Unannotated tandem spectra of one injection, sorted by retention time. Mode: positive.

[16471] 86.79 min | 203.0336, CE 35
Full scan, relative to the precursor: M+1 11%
# mz	I
131.0634	23
146.9445	46
158.9669	100
175.0400	27

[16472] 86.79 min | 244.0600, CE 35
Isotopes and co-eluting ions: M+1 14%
# mz	I
127.0756	6
130.8331	13
134.1731	13
142.1298	7
144.1228	7
161.0311	17
167.9880	8
169.1982	5
170.1238	10
171.1514	8
173.1833	12
173.9934	6
186.1838	21
187.0792	11
188.0490	15
198.2420	20
201.0213	16
202.1894	22
203.0234	25
208.2374	11
215.8686	35
223.0730	22
224.2150	7
225.1238	13
226.0939	100
227.1550	40
229.1114	24
235.1479	10

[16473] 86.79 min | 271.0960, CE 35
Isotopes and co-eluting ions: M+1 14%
# mz	I
203.0262	50
204.0406	100

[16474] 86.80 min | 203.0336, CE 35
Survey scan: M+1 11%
# mz	I
130.9389	5
132.0663	20
146.9565	12
148.0144	39
158.9046	12
160.0582	100
176.0624	30

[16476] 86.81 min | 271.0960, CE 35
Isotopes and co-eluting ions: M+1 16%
# mz	I
203.0003	100

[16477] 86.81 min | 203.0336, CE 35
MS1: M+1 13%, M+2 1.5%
# mz	I
130.9515	19
147.0013	36
159.0676	100
175.0629	27

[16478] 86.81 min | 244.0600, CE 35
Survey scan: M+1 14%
# mz	I
81.0636	9
90.9749	13
96.9157	9
108.0603	11
110.0738	8
118.9693	11
145.9912	8
146.9931	10
156.1037	11
162.1873	8
168.9814	9
173.2252	15
174.1945	7
175.1434	7
186.1793	5
192.9491	6
198.1265	37
199.9453	10
201.1426	48
202.0340	39
203.0943	61
213.9579	11
215.0090	5
216.0486	45
223.2211	13
226.0986	100
227.0550	14
229.2830	41

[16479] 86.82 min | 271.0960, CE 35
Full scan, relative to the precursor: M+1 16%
# mz	I
203.0289	51
203.9939	100

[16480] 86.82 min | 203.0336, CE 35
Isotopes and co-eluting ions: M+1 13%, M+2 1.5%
# mz	I
131.0780	4
132.0294	18
147.0795	11
148.0480	37
159.1034	13
159.9913	100
176.0431	37

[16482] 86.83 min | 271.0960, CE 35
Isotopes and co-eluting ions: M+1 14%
# mz	I
203.0305	100

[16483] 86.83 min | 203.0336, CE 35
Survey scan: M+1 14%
# mz	I
130.9491	21
147.0188	40
158.9597	100
175.0690	33

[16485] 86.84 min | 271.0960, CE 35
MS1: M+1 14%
# mz	I
203.0705	50
204.0356	100

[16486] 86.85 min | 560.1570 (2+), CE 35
# mz	I
203.0742	3
323.0761	7
357.1694	10
391.1147	18
399.7802	5
425.2868	18
433.5079	3
458.1034	6
492.1155	24
526.1041	100
781.1426	7

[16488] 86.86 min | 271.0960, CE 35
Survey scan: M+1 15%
# mz	I
203.0205	100

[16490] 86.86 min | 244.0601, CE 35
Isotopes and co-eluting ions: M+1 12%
# mz	I
82.0655	10
108.8706	12
117.0747	20
127.1209	11
146.1304	15
148.0897	13
159.1628	34
159.9634	17
160.9536	8
169.0802	10
173.1957	45
174.9552	17
177.2302	8
186.1279	22
186.9288	9
197.9789	9
200.1886	19
201.1684	51
201.9604	14
203.0454	66
207.1377	9
209.1882	11
216.1671	41
221.0390	10
223.1650	11
226.1492	100
229.1837	23
233.0473	36

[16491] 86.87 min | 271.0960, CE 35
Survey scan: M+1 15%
# mz	I
203.0180	50
204.0078	100

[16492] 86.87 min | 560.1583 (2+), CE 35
# mz	I
203.0303	5
323.0840	11
331.4805	3
357.0897	8
391.0389	18
399.7070	5
425.0735	20
433.8612	6
458.1292	6
492.1649	26
526.0338	100
526.6838	10
781.2128	8

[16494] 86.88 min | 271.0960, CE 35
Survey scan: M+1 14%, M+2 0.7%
# mz	I
203.0134	100

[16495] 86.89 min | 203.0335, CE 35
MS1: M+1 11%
# mz	I
130.9924	20
147.0484	37
159.0046	100
174.9630	27

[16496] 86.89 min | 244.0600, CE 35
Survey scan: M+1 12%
# mz	I
90.8622	9
95.1327	16
108.0747	14
123.0484	34
129.0569	10
132.9345	9
145.0485	19
146.9460	8
149.1753	11
159.0508	17
169.1703	11
170.2204	15
172.1342	9
173.0338	8
176.1647	7
189.8485	10
198.2092	13
200.8713	11
202.9979	100
209.2544	7
215.1817	99
215.9539	62
221.9815	8
223.1796	93
226.2045	58
227.1324	38
228.2443	59
229.1662	60

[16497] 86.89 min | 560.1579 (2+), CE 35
# mz	I
203.1126	3
323.1422	9
331.5126	3
357.0312	13
391.0093	17
399.5502	6
425.0964	27
433.9893	5
458.0842	5
492.0942	33
526.0222	100
526.6879	11
781.1083	8

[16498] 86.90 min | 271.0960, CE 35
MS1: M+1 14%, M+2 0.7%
# mz	I
203.0955	55
204.0183	100

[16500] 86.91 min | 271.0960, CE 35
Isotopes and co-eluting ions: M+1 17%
# mz	I
202.9921	100

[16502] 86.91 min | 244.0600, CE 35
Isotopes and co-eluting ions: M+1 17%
# mz	I
80.9078	6
96.9868	5
104.9854	5
133.1733	15
145.0548	10
159.1325	13
161.1673	11
162.1873	11
169.1343	5
170.1039	20
171.1175	9
171.8802	5
182.0385	6
184.1861	12
186.1321	15
188.0867	16
198.1445	9
200.1912	31
202.1040	12
203.0690	51
214.1969	11
216.0499	100
217.0172	9
226.1221	100
227.0440	17
229.2662	64
232.9597	20
235.1697	19

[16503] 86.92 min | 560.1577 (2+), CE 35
# mz	I
203.0767	4
323.1013	9
357.1162	10
391.0784	16
424.9932	17
433.3546	3
434.0820	4
458.0831	5
491.9976	24
492.6317	3
526.1191	100
781.1201	8

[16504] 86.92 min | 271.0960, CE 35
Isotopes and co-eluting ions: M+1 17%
# mz	I
203.0209	46
204.0267	100

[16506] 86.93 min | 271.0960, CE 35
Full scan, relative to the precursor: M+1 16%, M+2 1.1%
# mz	I
202.9896	100

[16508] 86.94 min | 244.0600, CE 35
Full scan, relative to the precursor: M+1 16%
# mz	I
95.0377	10
118.0620	6
131.1601	6
132.0521	9
134.1413	7
145.0306	18
156.1384	5
156.9143	29
159.0309	39
160.1817	38
162.0549	10
169.0323	11
171.0503	16
172.0580	6
174.1341	10
175.0798	8
183.8775	5
187.1880	13
188.1616	17
202.0887	37
203.0134	65
214.1846	18
215.8910	100
223.2197	30
226.0485	68
227.2391	16
229.2395	33
231.9494	23

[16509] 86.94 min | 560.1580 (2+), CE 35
# mz	I
203.0866	4
323.0930	9
331.6601	3
357.0612	9
365.5032	3
391.0875	17
399.5300	4
425.1830	17
433.9109	6
458.0269	4
492.0539	24
526.1260	100
713.1622	3
781.1188	8

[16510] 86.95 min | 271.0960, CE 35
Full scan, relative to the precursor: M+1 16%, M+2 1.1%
# mz	I
203.0121	43
204.0006	100

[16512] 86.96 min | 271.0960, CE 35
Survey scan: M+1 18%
# mz	I
203.0003	100

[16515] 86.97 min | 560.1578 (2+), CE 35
# mz	I
203.0722	4
323.1118	9
331.5635	4
357.0272	9
391.0859	15
399.9083	4
425.0410	21
433.6269	4
458.0330	5
492.1296	26
526.1408	100
781.1252	7

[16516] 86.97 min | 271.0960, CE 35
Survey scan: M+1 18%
# mz	I
203.0011	46
204.0073	100

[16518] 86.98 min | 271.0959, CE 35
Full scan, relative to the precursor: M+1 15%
# mz	I
203.0029	100

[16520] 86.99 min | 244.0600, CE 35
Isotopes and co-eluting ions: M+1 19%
# mz	I
105.8909	8
106.9671	7
107.9509	22
116.9847	17
120.8854	16
128.1235	12
134.0701	18
144.9648	12
146.0712	10
159.0493	24
159.9854	49
170.0722	15
174.0227	17
174.9921	12
185.0641	8
198.1172	15
200.0938	15
202.1247	20
202.9868	31
208.8919	14
216.0219	100
223.0455	21
224.0208	41
226.0672	47
227.1967	12
229.2377	47
232.9755	20
241.0762	16

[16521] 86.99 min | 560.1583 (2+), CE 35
# mz	I
202.9894	4
271.1509	3
323.0701	11
357.0138	13
391.0240	20
399.6202	7
424.6027	4
425.2380	20
433.5364	7
458.0720	7
492.0779	31
526.0666	100
526.6780	14
713.1423	3
781.1043	8

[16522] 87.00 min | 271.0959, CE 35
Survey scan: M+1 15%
# mz	I
203.0460	46
203.9980	100

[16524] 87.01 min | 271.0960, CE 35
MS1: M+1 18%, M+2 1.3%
# mz	I
203.0223	100

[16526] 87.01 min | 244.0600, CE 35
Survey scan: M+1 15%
# mz	I
78.9210	14
81.0087	10
91.0161	10
105.0225	11
109.0111	6
117.0232	19
119.0608	11
145.1295	6
147.1231	6
155.0121	9
158.9693	13
160.1571	7
173.1595	21
174.8890	9
186.1647	19
188.0393	15
191.1631	6
200.9485	18
202.2483	17
202.9492	17
215.2684	26
216.0177	100
224.1099	9
226.0120	88
227.1633	7
228.1431	14
228.9947	23
233.8729	11

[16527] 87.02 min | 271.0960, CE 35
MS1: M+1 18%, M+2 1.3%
# mz	I
203.0199	45
204.0263	100

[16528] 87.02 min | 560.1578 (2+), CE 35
# mz	I
203.0186	4
323.0546	7
331.5176	4
357.0811	11
391.0018	13
399.8461	3
425.0510	19
433.9007	5
458.0191	5
491.5373	3
492.1484	24
526.1166	100
713.1440	3
781.1232	8

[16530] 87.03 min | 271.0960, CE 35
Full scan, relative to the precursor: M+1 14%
# mz	I
203.0451	100

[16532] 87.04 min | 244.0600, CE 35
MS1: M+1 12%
# mz	I
93.0996	12
109.0037	9
110.0730	15
117.9668	10
134.9581	9
144.9471	48
159.1191	30
160.0518	15
161.1613	14
162.1892	13
170.1800	13
171.0732	10
173.0841	22
174.1868	14
176.1273	15
182.9872	9
187.2392	31
188.1505	15
201.0650	29
202.1889	39
202.9940	19
210.2100	12
215.0250	22
216.0612	100
223.1813	44
226.0511	72
227.1514	11
229.1928	75

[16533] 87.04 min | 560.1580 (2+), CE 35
# mz	I
203.0518	4
323.1667	10
331.6245	4
357.0657	10
365.6266	4
391.0131	14
399.7578	4
425.0528	20
433.7831	7
458.1562	5
492.0290	25
526.1063	100
713.0734	4
781.1245	8

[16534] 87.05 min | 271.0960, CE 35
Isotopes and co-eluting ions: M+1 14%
# mz	I
203.0140	47
204.0078	100

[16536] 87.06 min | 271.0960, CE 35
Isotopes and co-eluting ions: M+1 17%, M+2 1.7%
# mz	I
202.9926	100

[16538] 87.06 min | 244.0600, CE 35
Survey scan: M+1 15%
# mz	I
78.9284	9
81.0654	16
92.9557	9
116.9875	17
130.8708	19
132.0595	16
142.1194	18
143.9696	14
144.9481	29
146.0135	12
147.1457	20
159.1788	24
160.0027	31
161.1071	14
174.9841	31
183.1883	9
188.0724	17
191.0864	10
198.1143	25
199.9924	28
202.1229	32
203.0501	61
216.2127	100
222.9996	11
226.1093	29
227.1410	19
229.1524	54
232.0895	13

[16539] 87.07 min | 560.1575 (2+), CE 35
# mz	I
203.0005	4
271.0360	3
323.0637	9
356.9965	8
390.9984	14
424.9676	17
433.7556	4
491.9896	21
492.5985	4
526.1312	100
713.1808	3
781.0661	9

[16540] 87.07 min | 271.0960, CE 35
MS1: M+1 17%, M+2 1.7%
# mz	I
203.0285	43
204.0271	100

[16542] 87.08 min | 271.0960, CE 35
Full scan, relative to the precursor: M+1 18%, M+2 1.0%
# mz	I
203.0146	100

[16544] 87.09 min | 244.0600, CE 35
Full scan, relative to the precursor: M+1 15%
# mz	I
109.0287	11
117.0067	15
119.0929	9
127.0217	11
131.8872	9
133.0724	8
145.1871	20
146.0934	32
157.0513	8
159.0748	40
159.9754	15
168.0463	13
169.2049	11
173.0407	8
174.1869	15
185.1599	8
188.0977	8
198.0152	9
201.0584	13
201.8952	17
203.1021	26
208.2109	9
216.0623	100
223.0627	20
226.1873	22
227.0590	35
228.2186	10
229.0929	26

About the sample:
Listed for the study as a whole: Petroselinum crispum, blank sample
MS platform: LTQ-FT (Thermo Fisher Scientific)
Sample: treatment: cultivation shelf grown; tissue: shoot; organism: Petroselinum crispum; cultivar: Paramount
Project: LC-MS analysis of parsley
